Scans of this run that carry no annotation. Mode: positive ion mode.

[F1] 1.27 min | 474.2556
{"mzs": [129.1013,130.0669,143.1155,157.0943,171.1154,175.0379,183.1135,228.1333,229.1385,247.1261,251.0922,252.0943,253.1002,472.2169],
 "intensities": [14,4,10,18,6,5,4,18,9,8,100,12,4,4]}

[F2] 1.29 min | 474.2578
{"mzs": [72.0823,129.1004,143.1180,148.0598,157.0965,158.1021,171.1164,175.0362,228.1335,240.1393,247.1319,251.0420,251.0913,252.0942,258.1439,472.2170],
 "intensities": [3,9,4,7,17,3,4,4,10,3,4,3,100,12,3,3]}

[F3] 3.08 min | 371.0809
{"mzs": [72.0825,116.0709,128.1059,129.1023,136.0700,158.1184,159.0108,177.0232,178.0232,181.0433,186.0254,195.0325,196.0375,197.0417,205.0163,213.0397,223.0271,241.0378,275.2117,301.1043,311.1942,368.7346,369.2028,369.2361],
 "intensities": [3,7,3,3,3,2,14,70,5,2,4,100,8,3,4,5,12,18,3,2,3,3,2,3]}

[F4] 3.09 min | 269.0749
{"mzs": [89.0162,98.0217,99.0286,103.0539,105.0699,106.0720,107.0260,108.0333,112.0161,116.0311,117.0392,121.0238,125.0350,130.0286,131.0483,139.0324,141.0456,142.0519,150.0503,159.0119,164.0475,177.0220,178.0251,186.0409,195.0327,213.0441,223.0281,241.0389],
 "intensities": [10,25,10,20,29,6,100,24,12,45,9,51,9,95,8,23,8,10,7,14,9,56,6,6,64,9,8,7]}

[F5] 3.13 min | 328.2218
{"mzs": [70.0674,84.0443,86.0972,91.0588,110.9385,116.0703,129.1022,130.0838,136.0764,164.0930,169.1334,184.1324,202.0441,204.0575,207.0606,226.0431,227.0485,228.0554,254.0388,283.0639,284.0699],
 "intensities": [5,2,3,2,3,2,3,2,15,3,5,3,12,3,2,100,19,6,15,83,14]}

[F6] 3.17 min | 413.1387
{"mzs": [100.0233,118.0313,130.0645,131.0677,132.0906,136.0751,146.0273,158.0286,164.0691,171.0050,188.0356,202.0512,230.0436,240.1352,248.0599,251.0399,252.1333,266.0664],
 "intensities": [5,4,100,18,3,4,29,5,6,3,13,5,5,4,25,4,3,10]}

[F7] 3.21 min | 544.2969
{"mzs": [70.0663,86.0949,130.0656,169.1353,187.1086,197.0856,197.1285,198.1320,199.1793,201.1247,202.1237,203.1233,213.1254,217.1180,218.1236,229.1183,230.1218,279.1693,316.1815,328.0796,328.1852,337.1020,338.1021],
 "intensities": [3,3,11,4,6,3,5,3,5,32,3,3,3,100,14,58,5,4,6,6,6,7,3]}

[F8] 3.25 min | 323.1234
{"mzs": [109.0714,110.0842,120.0823,123.0924,129.1022,130.0299,130.0648,131.0670,149.0781,166.0858,177.0983,191.0839,211.1190,223.1067,257.1342,278.1874,321.1366],
 "intensities": [3,3,13,3,3,3,100,8,4,11,3,14,3,4,5,6,3]}

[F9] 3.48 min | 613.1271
{"mzs": [99.0464,105.0198,109.0284,127.0392,144.0997,145.0496,156.0762,159.0290,160.0305,162.0369,163.0381,164.0335,204.0436,231.0482,285.1513,410.0428,410.0904,411.0866,610.2961,610.3313,611.3537],
 "intensities": [2,3,2,11,2,6,2,11,2,100,11,4,4,4,2,2,13,3,2,2,2]}

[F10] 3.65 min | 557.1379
{"mzs": [116.0701,147.0574,157.1335,159.0681,160.0219,161.0240,162.0382,177.0283,192.0474,193.0495,194.0416,204.0451,215.1434,224.0881,236.0274,254.0382,276.0737,278.0983,287.1697,293.1322,295.1280,407.1789,425.1888,537.2379,555.2908],
 "intensities": [2,5,2,5,63,8,7,2,100,13,6,3,3,2,2,3,2,2,2,2,9,3,4,4,3]}

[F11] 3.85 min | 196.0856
{"mzs": [83.0611,105.0003,107.0517,110.0706,123.0425,130.0286,135.0418,138.0334,138.0667,139.0692,141.0248,169.0169,177.0197],
 "intensities": [6,5,7,18,8,5,14,5,100,10,6,8,5]}

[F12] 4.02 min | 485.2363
{"mzs": [86.0964,129.0993,156.0798,185.0439,245.1879,247.1691,305.1707,321.1675,323.1060,323.1828,324.1868,325.1813,339.1476,348.2209,357.1581,358.1658,411.1491,483.2430,483.2876,485.2365],
 "intensities": [2,2,1,2,1,1,1,1,2,100,22,1,4,1,2,1,1,2,2,21]}

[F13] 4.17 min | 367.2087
{"mzs": [72.0829,130.0667,156.1386,183.1489,184.1532,195.0150,231.0565,311.0955,313.1322,367.2087],
 "intensities": [7,5,33,46,7,6,6,6,6,100]}

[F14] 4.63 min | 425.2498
{"mzs": [160.0754,241.0752,259.0830,341.1644,359.1726,423.2363,425.2516],
 "intensities": [5,3,3,4,4,35,100]}

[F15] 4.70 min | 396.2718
{"mzs": [93.0693,133.1008,394.2574,396.2731],
 "intensities": [6,6,41,100]}

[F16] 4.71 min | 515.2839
{"mzs": [140.0677,180.1046,335.2245,351.2208,353.1617,353.2292,354.2301,383.1801,513.2630,515.2894],
 "intensities": [7,5,4,4,7,100,14,5,25,39]}

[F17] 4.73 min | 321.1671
{"mzs": [167.0201,259.1647,321.1673],
 "intensities": [4,11,100]}

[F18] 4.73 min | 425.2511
{"mzs": [172.0755,257.1033,295.1200,351.2187,352.1955,422.2519,423.2373,425.2507],
 "intensities": [2,2,2,2,2,7,18,100]}

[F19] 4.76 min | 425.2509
{"mzs": [239.0965,257.1036,279.1306,422.2211,423.2331,425.2504],
 "intensities": [3,4,3,7,31,100]}

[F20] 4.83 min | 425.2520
{"mzs": [168.1023,295.1496,369.1347,422.2930,423.2329,425.2515],
 "intensities": [1,1,1,1,10,100]}

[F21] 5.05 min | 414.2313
{"mzs": [79.0553,85.0115,86.0062,105.0711,107.0856,113.0416,124.1115,125.0990,131.0156,132.0114,133.0139,139.0563,146.0257,158.0257,182.1007,185.0649,189.1106,228.1047,229.1072,230.1038,269.1075,287.1162,331.1572,349.1683,367.1799,385.1606,385.1905,414.2293],
 "intensities": [2,5,6,3,9,7,5,2,11,67,3,4,5,5,7,5,2,100,13,5,6,8,2,6,12,2,8,4]}

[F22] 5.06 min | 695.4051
{"mzs": [159.1053,259.1221,267.0689,273.0978,287.1144,315.1100,323.2218,349.1690,351.2116,352.2173,365.1914,366.1687,366.1996,367.1086,367.1805,368.1049,368.1843,369.1856,371.1718,373.1928,381.2236,383.1579,385.1900,386.1927,387.1987,395.2418,408.2062,695.4066],
 "intensities": [1,1,1,2,7,1,1,4,6,2,14,2,6,2,100,1,19,6,2,1,2,2,72,13,3,1,2,13]}

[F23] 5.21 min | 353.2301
{"mzs": [105.0715,109.0992,121.1058,217.0719,231.0911,241.1098,242.1148,247.0826,251.0959,252.1020,255.0892,257.1071,259.0812,259.1213,260.1203,262.0877,269.1051,270.1100,273.1031,277.2185,287.1163,288.1197,289.1151,333.1726,334.1772,335.2163,351.1845,353.2300],
 "intensities": [1,1,1,2,5,4,2,3,3,1,2,2,1,7,2,1,12,3,3,2,19,7,2,2,1,2,13,100]}

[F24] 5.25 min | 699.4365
{"mzs": [247.0851,261.1178,269.1059,287.1199,351.1830,353.2150,354.2303,367.1462,367.1795,368.1838,369.1953,370.2002,371.1946,385.1886,386.2000,387.1167,387.2053,388.2085,389.2085,391.2012,697.4161,699.4390],
 "intensities": [2,2,3,6,5,4,2,2,7,3,48,10,4,9,2,2,100,21,3,2,5,18]}

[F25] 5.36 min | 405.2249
{"mzs": [295.1542,296.1598,403.2069,405.2244],
 "intensities": [27,5,6,100]}

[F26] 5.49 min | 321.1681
{"mzs": [277.1765,278.1786,321.1672],
 "intensities": [53,5,100]}

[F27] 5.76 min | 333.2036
{"mzs": [112.0783,121.1022,133.1028,149.0577,315.1984,316.2030,316.2315,331.1799,333.2026],
 "intensities": [4,3,4,12,11,3,4,4,100]}

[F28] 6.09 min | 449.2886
{"mzs": [140.0710,156.0650,176.0885,412.3087,413.3179,430.3145,449.2870],
 "intensities": [3,5,6,6,4,11,100]}

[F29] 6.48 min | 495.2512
{"mzs": [86.0975,120.9630,125.0006,140.0681,176.9933,184.0733,185.0759,186.0801,195.0047,228.9790,311.2586,317.1765,335.1920,335.2589,336.2632,375.2537,397.1458,437.2112,453.1765,454.1775,455.2174,456.2177,471.1823,472.1841],
 "intensities": [3,2,5,2,1,100,6,1,3,1,3,1,4,8,1,2,1,4,4,1,22,4,23,6]}

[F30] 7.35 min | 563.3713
{"mzs": [67.0564,120.0804,146.0601,148.0757,149.0800,239.2360,249.0994,371.2751,546.3495,561.3342],
 "intensities": [3,3,32,100,9,4,5,3,5,7]}

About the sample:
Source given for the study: food metagenome
Acquired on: maXis
Preparation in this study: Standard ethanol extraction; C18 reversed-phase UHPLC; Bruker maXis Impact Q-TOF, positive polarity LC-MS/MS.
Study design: Global FoodOmics survey of metabolites in many fruits and vegetables, extracted with ethanol. Each run is a different food item, with no experimental treatment groups, plus blanks and a standard mix.
Extract: ethanol
Method: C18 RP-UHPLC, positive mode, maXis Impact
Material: cauliflower
Treatment: raw
Data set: GFOP - Food - Plate12 fruit vegetable
